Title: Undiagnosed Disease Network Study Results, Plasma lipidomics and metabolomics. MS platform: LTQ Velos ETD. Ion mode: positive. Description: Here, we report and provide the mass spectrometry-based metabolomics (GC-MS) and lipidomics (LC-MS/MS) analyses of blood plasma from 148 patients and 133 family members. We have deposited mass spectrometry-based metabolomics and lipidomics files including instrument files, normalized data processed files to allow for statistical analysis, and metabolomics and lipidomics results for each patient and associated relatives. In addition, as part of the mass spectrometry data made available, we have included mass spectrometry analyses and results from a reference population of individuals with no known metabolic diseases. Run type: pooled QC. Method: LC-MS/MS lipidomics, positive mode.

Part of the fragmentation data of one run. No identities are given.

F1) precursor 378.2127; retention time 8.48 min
319.2433 100
361.1695 16
360.3480 12
320.3005 7
115.0952 6
99.0926 6
157.1149 5
113.1353 5
318.2649 4
343.1292 4
97.0997 4
123.1195 4

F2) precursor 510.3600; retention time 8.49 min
492.3889 100
493.3735 22
184.0825 22
491.5726 7
450.3138 5
475.3220 5

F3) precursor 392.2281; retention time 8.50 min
374.3076 100
375.2105 90
357.1501 31
373.3603 24
99.1058 23
113.1269 20
149.0919 19
157.0782 19
97.0881 19
279.2397 18
332.0986 18
123.0926 15
280.1620 13
195.1716 13
384.0491 11
333.2141 11
329.3260 10
315.1021 10
356.3656 9
150.0529 9
125.0305 9
261.2057 8
109.1226 8
350.2891 8
348.3161 8
115.0880 8
167.0378 7
265.2736 7

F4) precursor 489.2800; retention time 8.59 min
471.3790 100
480.8045 51
472.2531 41
429.2651 19
453.2309 18
401.2293 14
359.2769 12
445.2633 11
443.3882 10
454.2539 9
431.2594 9
283.2207 8
415.1110 7
375.2986 7
478.0562 6
457.2877 6
412.3691 6
407.0651 5
255.1031 5
237.1819 5
317.1971 5
357.2130 5
123.0745 5
391.3090 4
447.3674 4
444.3204 4
209.1302 4
439.3252 4

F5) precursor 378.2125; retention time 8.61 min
319.2168 100
360.3697 89
361.3094 58
99.1160 40
115.1465 34
157.1690 33
113.0897 31
343.2543 30
248.1227 28
123.0366 20
359.4223 19
101.0982 19
318.3120 15
111.1462 12
342.2515 11
195.1476 10
320.1577 10
290.2028 8
289.3362 7
231.2794 7
168.9713 7
219.2343 7
95.1249 7
193.1490 6
121.1205 6
155.1585 6
85.0979 6
287.3103 6

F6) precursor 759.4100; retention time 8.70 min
701.4594 100
741.7078 15
742.7153 9
283.2751 7

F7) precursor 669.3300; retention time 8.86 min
613.2717 100
669.3340 75
369.1840 71
557.2090 38
614.2750 26
313.1213 16
370.1876 11
558.2115 9
181.0268 7
283.1108 6
283.2644 5
245.0949 4

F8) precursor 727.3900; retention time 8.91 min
597.3476 100
709.5270 74
669.4268 73
667.4754 70
691.2841 36
539.4138 36
381.1657 33
639.3455 32
668.5431 27
311.2895 27
692.5024 27
651.3445 26
710.5659 26
708.7259 25
425.2620 25
309.2823 24
295.2277 24
629.1010 24
483.1783 24
439.3129 22
695.4339 22
397.2463 22
511.1844 21
627.4435 21
237.1267 21
351.2938 21
653.5487 20
467.3069 19

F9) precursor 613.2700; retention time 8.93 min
313.1205 100
557.2076 84
613.2698 37
369.1832 30
283.1101 13
245.0943 8
501.1447 8
181.0265 8
227.0474 5
189.0316 5

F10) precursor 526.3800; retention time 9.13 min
507.4394 100
508.3751 74
184.1023 31
185.0600 10
186.0820 4

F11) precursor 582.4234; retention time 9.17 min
524.3877 100
565.3854 72
283.2719 13
582.4310 6

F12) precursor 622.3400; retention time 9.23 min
562.3573 100
563.3234 16
604.4882 15
506.3324 10
503.2852 10
605.4141 10
613.1696 8
613.9694 6
603.5521 5

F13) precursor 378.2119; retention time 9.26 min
360.3340 100
361.2644 77
99.0129 53
157.1071 48
248.1469 31
359.4107 30
97.0555 30
115.1155 27
113.0573 26
123.1479 22
318.3018 20
141.0637 19
111.1258 17
343.3310 16
101.0795 15
137.1669 11
125.0990 10
109.1192 9
195.1366 8
319.2686 8
142.1173 8
159.1858 8
131.1463 8
287.1933 8
85.1124 8
295.3368 7
82.9624 7
151.0924 7

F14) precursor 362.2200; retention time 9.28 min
345.1515 100
344.2753 41
99.0629 18
327.0228 16
157.0409 15
113.1099 14
97.1321 12
101.0981 11
243.1868 9
123.0184 9
302.1644 9
111.1274 8
132.1586 7
115.0895 5
215.1464 5
352.7492 5
264.2588 5
181.1861 5
285.0954 4
319.0028 4

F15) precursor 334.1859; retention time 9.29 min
317.1417 100
316.2301 72
215.1396 28
157.0190 22
171.1070 22
115.1199 21
169.0581 21
113.0812 19
97.0799 18
299.2192 17
123.1464 13
99.1284 12
149.1145 12
111.1104 11
109.1390 10
274.1606 7
155.1268 7
167.0543 7
271.1931 7
204.1666 6
298.2203 6
141.1170 5
125.0130 5
139.1213 4
276.3467 4
95.0821 4
131.1561 4

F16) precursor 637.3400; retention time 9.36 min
637.3430 100
581.2845 55
353.1884 40
525.2236 8
581.2021 4
165.0315 3
297.1255 3

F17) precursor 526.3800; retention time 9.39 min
509.3793 100
508.3880 93
465.2255 81
507.5641 13
184.0290 12
517.7576 9
327.2873 7
283.2409 7
491.3636 7
185.0456 6
466.3555 6
436.3475 6
468.3725 6
506.3665 4

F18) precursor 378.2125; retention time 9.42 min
360.2501 100
361.2510 67
99.0339 56
157.0314 44
97.0537 35
115.1152 34
111.0181 33
123.0664 31
141.0874 27
101.1161 25
359.2613 24
113.1098 23
248.2272 20
343.1091 18
139.1380 17
318.1433 16
231.1597 15
155.1066 13
319.1523 12
153.1780 11
290.2916 10
137.1360 10
332.4093 10
246.1487 10
265.3320 9
85.1037 9
127.1545 9
320.2312 9

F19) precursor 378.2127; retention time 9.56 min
360.3206 100
361.2230 81
157.1210 49
115.0696 34
97.0692 33
99.0879 33
343.3550 25
123.1013 24
113.1174 24
248.1406 22
141.0475 20
318.1643 20
142.1339 19
320.1992 13
334.2363 11
304.3029 10
137.1438 10
195.2150 10
155.1563 10
289.2494 9
231.1288 9
319.1632 9
159.1972 8
169.1727 8
322.3266 8
271.1966 7
121.1462 7
290.3579 7

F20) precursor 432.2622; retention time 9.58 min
415.3385 100
416.2438 60
373.2568 15
397.4854 13
387.4163 7
321.0241 7
405.4138 7
398.3329 7
303.2546 7
375.4183 6
283.2822 6
414.4760 6
345.3728 6
333.2368 5
323.0408 5
371.4256 5
389.3255 4
167.2148 4
307.2043 4

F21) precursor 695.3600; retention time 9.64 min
677.4880 100
635.3641 99
637.4360 76
565.2590 70
607.3989 55
678.4850 52
507.3774 37
509.3799 30
621.1105 28
686.5868 28
591.4551 25
651.5259 25
521.3840 25
676.5986 24
465.3446 23
451.3207 21
549.4241 21
353.2935 21
537.4696 20
449.3287 20
619.5355 20
381.2184 19
563.4847 19
335.1769 19
391.2660 19
365.3077 18
377.1801 18
467.3770 18

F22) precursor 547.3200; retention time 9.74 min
529.4009 100
530.3577 39
487.3462 27
528.5109 24
489.3185 16
417.2133 13
459.4172 12
511.3100 12
503.2725 11
512.3297 9
309.3053 7
538.1089 6
485.3089 6
501.3845 6
433.3014 6
488.3153 5
401.0900 5
447.3482 5
389.1273 5
345.2469 5
443.3479 5
341.2200 5
405.4091 4
473.2496 4
538.9236 4

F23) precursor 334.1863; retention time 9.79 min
317.1495 100
316.2577 45
101.1044 23
99.0469 20
171.1660 18
113.1173 17
215.1810 17
299.2503 16
97.1282 15
115.0731 14
157.1084 14
111.1306 14
169.1394 13
271.1780 12
274.3333 11
167.1223 11
149.1344 10
123.1078 9
109.1147 8
298.3084 7
204.2453 7
141.0816 6
155.1458 6
276.2625 5
267.1076 5
153.1409 5
125.0904 5
243.0297 5

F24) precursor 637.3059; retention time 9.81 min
581.2291 100
619.4612 14
577.2841 11
507.2730 8
579.3333 6
629.0580 6
393.1198 6
355.1804 6
525.2609 5
356.2004 5
620.4697 4
523.1619 4
549.2793 4

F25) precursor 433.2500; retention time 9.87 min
415.3774 100
416.2578 56
283.2603 56
373.3333 13
397.4453 12
387.2673 11
375.2451 9
405.4366 7
345.2659 7
398.2808 7
333.2233 6
321.0953 6
361.3477 5
389.3995 5
165.1431 4
303.2548 4

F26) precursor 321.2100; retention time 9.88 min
303.2245 100
261.1328 22
285.2992 16
233.2334 15
263.2281 12
275.2910 12
279.2040 11
304.3102 7
191.1701 7
293.3550 6
277.2597 6
209.1239 5
193.1502 5
221.1483 5
181.2197 4
207.2073 4

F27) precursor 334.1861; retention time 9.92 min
317.2563 100
316.2138 88
169.2168 34
101.0722 32
215.2229 26
299.1532 25
157.1599 20
171.0329 20
149.0991 19
113.0868 18
167.0908 17
115.0403 17
271.2230 12
111.1193 11
274.2945 9
292.2669 7
187.1198 6
141.1707 6
306.3446 5
127.1338 5
204.1314 5
202.2523 5
298.2170 5
249.1287 5
220.2533 4
259.1097 4
181.1884 4
252.2275 4

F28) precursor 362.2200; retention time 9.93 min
345.2713 100
344.4037 49
99.0854 19
101.0371 14
157.1095 13
97.1145 12
301.9723 12
113.0559 12
327.2314 10
115.0192 10
343.2997 8
243.2552 8
326.3034 6
215.1479 6
285.0908 5
317.3149 5
132.1318 5
232.2529 5
111.1500 5
153.1321 5
260.2430 5
259.2327 5
123.1058 5
299.2693 4
303.2076 4
181.2021 4
133.1621 4
201.1967 4

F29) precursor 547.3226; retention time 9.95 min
529.4290 100
530.2934 44
487.2852 39
528.6451 32
417.2947 18
489.3609 18
459.3744 16
503.3265 14
538.6522 10
488.3589 10
511.7026 9
512.4128 8
433.4023 7
447.4348 7
510.8954 7
485.4842 7
501.4760 7
473.2991 7
269.2027 6
373.1451 5
387.3391 5
357.2976 5
303.1419 5
326.8800 5
483.4319 5
309.3338 4
331.2963 4
515.2847 4

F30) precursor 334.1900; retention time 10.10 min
317.2567 100
316.2450 79
101.0912 33
169.1188 31
299.1207 30
157.1558 22
215.2113 21
110.9132 20
99.1033 16
149.0396 16
109.1287 14
274.1828 13
271.0824 10
141.1763 10
167.1561 9
306.2504 9
258.2751 8
292.3564 8
257.2690 8
153.1806 7
131.0730 7
151.1976 7
267.2651 6
246.2221 6
297.9824 6
123.1087 6
181.0226 6
260.1677 5

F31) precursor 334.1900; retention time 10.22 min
317.1450 100
316.2300 52
101.0373 32
97.1343 30
171.1737 28
113.1365 27
215.1519 24
115.0764 23
157.1582 23
299.1314 20
169.1683 19
99.0956 19
149.1299 18
167.0862 14
141.1275 12
276.1640 11
109.1093 11
274.1840 10
111.1490 10
271.1376 10
123.0593 10
187.0651 9
139.1351 8
259.1740 7
257.0780 7
155.0822 6
153.1504 6
209.2228 5

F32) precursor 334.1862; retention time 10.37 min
317.1161 100
316.2445 71
97.0671 28
113.1303 22
101.1143 22
171.1938 22
299.1451 20
167.0984 18
149.0887 17
115.0689 17
215.1664 17
109.1310 16
169.0921 16
157.0795 14
98.9904 13
123.1107 12
111.1263 12
125.0555 9
141.0797 8
155.1963 7
267.1288 7
187.0543 6
289.2650 6
274.1567 6
137.0724 6
145.0690 6
121.1199 5
151.1482 5

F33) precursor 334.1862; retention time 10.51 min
317.1753 100
316.2025 80
97.1113 45
171.0585 29
157.0896 26
299.0836 25
101.1147 23
115.0666 23
111.1251 22
99.1331 22
215.2428 19
113.1380 18
169.0928 17
109.0580 16
149.0280 15
167.1268 14
292.2906 13
141.1582 11
270.9635 11
153.1156 10
123.1158 10
274.1979 9
131.1081 9
139.1339 9
298.1771 8
257.2430 7
125.1136 7
187.2147 7

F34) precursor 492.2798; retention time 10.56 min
474.4504 100
475.2910 43
473.4355 25
483.7340 25
432.3542 22
457.3082 14
362.3091 11
439.3766 8
338.3952 8
157.0778 7
123.1266 7
434.3022 7
431.3123 6
111.0986 5
403.3730 5
456.5399 5
113.0909 5
415.2981 5
392.3896 5
418.4375 5
430.3966 4
141.1634 4
425.4471 4
404.2583 4

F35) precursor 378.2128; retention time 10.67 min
360.3275 100
361.2705 67
99.0205 45
157.1036 33
115.1362 31
248.1240 28
123.1506 22
97.0979 21
113.1476 20
111.0974 20
317.9527 18
343.2100 17
141.0590 14
359.2703 11
342.3239 10
159.0625 10
290.2605 10
137.1420 10
139.1587 9
266.2626 8
231.0909 8
151.1410 7
121.1358 7
332.3119 7
155.1960 6
210.2131 6
109.1418 6
331.4024 6

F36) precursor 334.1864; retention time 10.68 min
317.2851 100
316.2919 48
171.1320 25
115.0987 22
169.2146 22
101.1304 21
97.0640 19
109.1114 18
99.1294 18
215.2216 17
113.1133 15
149.0999 14
157.0984 14
299.2261 13
111.0453 13
123.1372 12
167.0508 10
274.2960 10
271.2336 10
125.0375 8
204.1010 7
131.0896 6
141.1447 6
306.1476 6
84.9371 5
298.1214 5
289.3152 5
254.2214 5

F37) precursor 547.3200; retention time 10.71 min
529.4719 100
530.3647 53
528.5029 30
487.3687 21
417.3615 16
459.3755 11
489.4469 10
512.3297 10
511.4238 10
503.4534 8
538.1520 7
501.4162 7
473.4506 6
485.3282 6
361.3194 5
309.3504 5
428.3201 5
431.4176 5
321.1740 4
447.2939 4
303.2240 4

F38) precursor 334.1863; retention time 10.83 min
317.2076 100
316.2361 62
171.1087 28
101.1197 28
169.1588 25
215.1811 24
299.1727 23
111.1149 22
113.1095 22
115.0896 19
108.9950 16
167.0700 15
149.1021 15
99.0769 14
157.1367 14
274.2929 13
141.1298 11
292.2477 11
297.9846 9
131.1087 9
187.2259 8
123.0623 8
241.1926 8
139.1448 8
125.0738 7
276.1045 7
267.1115 7
271.2225 7

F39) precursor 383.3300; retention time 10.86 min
365.2536 100
253.1256 30
323.2084 29
295.1224 27
347.2319 14
123.1035 13
337.2801 12
325.2593 10
163.1301 10
309.1799 9
137.0129 9
251.1046 9
193.1959 8
267.1633 8
179.0723 7
237.1946 7
195.0361 7
209.1368 7
157.1572 7
281.2083 7
269.1790 6
239.1892 6
181.1144 6
223.1395 6
355.2722 6
197.0622 6
247.2455 6
225.1768 6

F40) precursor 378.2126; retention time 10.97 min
360.3257 100
361.2645 80
99.1240 46
157.0910 35
97.0665 30
115.0562 28
113.1400 25
318.2321 23
290.2171 18
123.0523 18
359.3369 18
111.0375 16
101.1221 13
248.1278 13
195.1530 12
343.2039 11
95.0223 11
342.2735 11
155.1753 11
137.1819 7
139.1248 7
332.2116 7
196.1986 7
319.2504 7
120.9725 7
336.1231 7
158.9966 7
171.0962 6

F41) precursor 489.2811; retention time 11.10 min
471.3991 100
480.7858 96
472.3071 49
377.1175 32
470.7325 26
317.0449 20
429.3453 19
401.1649 17
431.2170 16
453.3129 14
359.1342 12
454.3811 11
375.1640 9
335.2785 8
433.3077 7
415.3374 7
443.4031 7
343.0980 7
445.2949 6
283.1557 6
357.2054 6
269.1529 5
349.3105 5
428.5085 5
333.2242 5
477.9472 5
385.2218 5
457.3544 5

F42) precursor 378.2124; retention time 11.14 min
360.2542 100
361.2118 79
99.0929 42
157.0788 38
113.0495 32
123.1540 28
115.1184 25
97.1351 22
101.0500 22
141.0974 21
248.1631 20
343.2047 18
359.3741 17
318.3182 15
111.0403 12
155.0602 11
320.2072 9
319.2517 9
317.6673 9
195.2359 9
342.2270 9
231.2230 8
171.0891 8
191.1793 8
311.3163 7
95.1284 7
327.2281 7
169.2139 6

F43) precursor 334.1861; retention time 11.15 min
317.2819 100
316.2167 67
101.0440 29
115.1048 28
97.0464 27
171.0295 24
169.0936 20
113.0221 20
99.1273 16
215.2036 15
148.9502 14
131.1197 14
299.2128 13
157.1490 13
167.1800 11
111.1075 10
274.2162 10
123.0383 9
125.1527 8
141.0776 7
243.1705 7
257.1872 6
288.2661 6
271.2107 6
306.0436 5
187.1938 5
129.1463 5
266.8055 4

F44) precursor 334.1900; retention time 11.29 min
317.1860 100
316.2444 60
101.0576 25
299.1673 20
171.1710 19
215.1891 18
115.0009 17
169.1184 16
149.0250 15
157.1403 14
99.1174 13
111.0635 12
113.1538 11
109.0880 9
131.0620 8
167.1700 7
274.2589 7
276.2328 6
153.1595 6
155.1271 6
139.1329 5
183.2017 5

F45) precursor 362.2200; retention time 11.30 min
345.2015 100
344.3436 38
327.1837 13
113.0520 12
343.3379 11
101.0467 10
115.1522 10
157.0938 9
123.1454 8
97.1303 7
326.3790 7
111.1089 6
302.1417 6
215.1278 5
260.2795 5
232.1902 5
181.1054 5
320.2057 5
318.3183 4

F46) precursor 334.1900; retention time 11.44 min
317.2537 100
316.2836 58
101.0724 28
215.2216 27
113.0551 24
97.1022 24
115.1394 22
299.2142 20
109.0994 19
171.1096 17
157.1064 17
169.0771 16
149.0945 13
123.1600 11
274.2260 11
155.1978 10
131.0480 9
167.0428 8
141.1091 8
298.3361 8
288.1016 8
203.2339 7
193.1455 7
186.9028 6
306.1797 6
125.0565 6
165.1665 6
204.1962 6

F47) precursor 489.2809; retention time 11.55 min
377.1179 100
471.3296 99
317.0811 72
480.7808 56
472.3087 43
429.0813 24
470.4658 18
431.2057 18
335.1197 17
401.2474 16
445.2193 14
454.2936 11
453.3351 10
443.2758 9
283.0569 8
359.1798 8
478.0014 8
264.9439 8
329.2507 8
415.2231 8
457.2533 7
461.2718 7
319.2306 7
357.0232 7
389.1484 6
399.1267 6
255.1084 6
123.0393 6

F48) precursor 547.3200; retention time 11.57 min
529.4738 100
530.3585 37
487.2595 24
528.5121 22
489.3709 18
459.3889 15
417.2426 14
512.2852 10
511.4833 9
501.5199 7
485.5306 6
471.4232 6
503.3964 6
502.6643 5
473.3758 5
447.4300 5
415.2928 4
433.3535 4
470.1220 4
435.3404 4

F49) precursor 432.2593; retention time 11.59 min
415.3065 100
416.3087 75
373.2385 22
397.2350 14
345.2114 14
398.2418 11
375.2357 9
387.2536 9
321.0539 8
303.2484 8
389.2066 7
425.0774 7
319.0706 7
313.3816 7
414.3434 6
333.1764 6
323.0808 6
331.0740 6
329.2422 5
311.3231 5
374.3272 5
123.1060 5
283.2285 5
301.2030 5
291.2953 4
293.3112 4
269.0735 4
209.1399 4

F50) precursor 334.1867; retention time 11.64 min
317.1373 100
316.3065 62
96.9987 32
171.1519 25
215.2178 22
169.1862 20
299.2007 19
157.1006 18
115.1066 18
99.1109 18
167.1068 15
113.0885 14
123.0745 12
149.0830 12
109.1432 12
274.0981 12
187.1155 11
141.1799 8
155.0671 8
257.2218 7
204.2052 7
276.2470 7
220.1629 7
287.9087 6
234.2387 6
246.0943 6
233.0641 6
131.0439 5

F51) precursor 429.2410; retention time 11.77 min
411.4018 100
341.1353 43
309.3246 33
412.3644 30
369.2841 27
410.3143 21
297.1866 20
299.1419 18
371.2926 16
393.2488 14
383.3545 14
325.2241 13
225.1539 13
255.1360 13
313.1803 13
195.0918 13
318.8946 12
310.3611 11
165.1429 11
267.1975 10
355.1832 10
239.1963 9
317.2479 9
227.1078 9
269.2074 9
237.2334 9
323.2822 9
283.2104 9
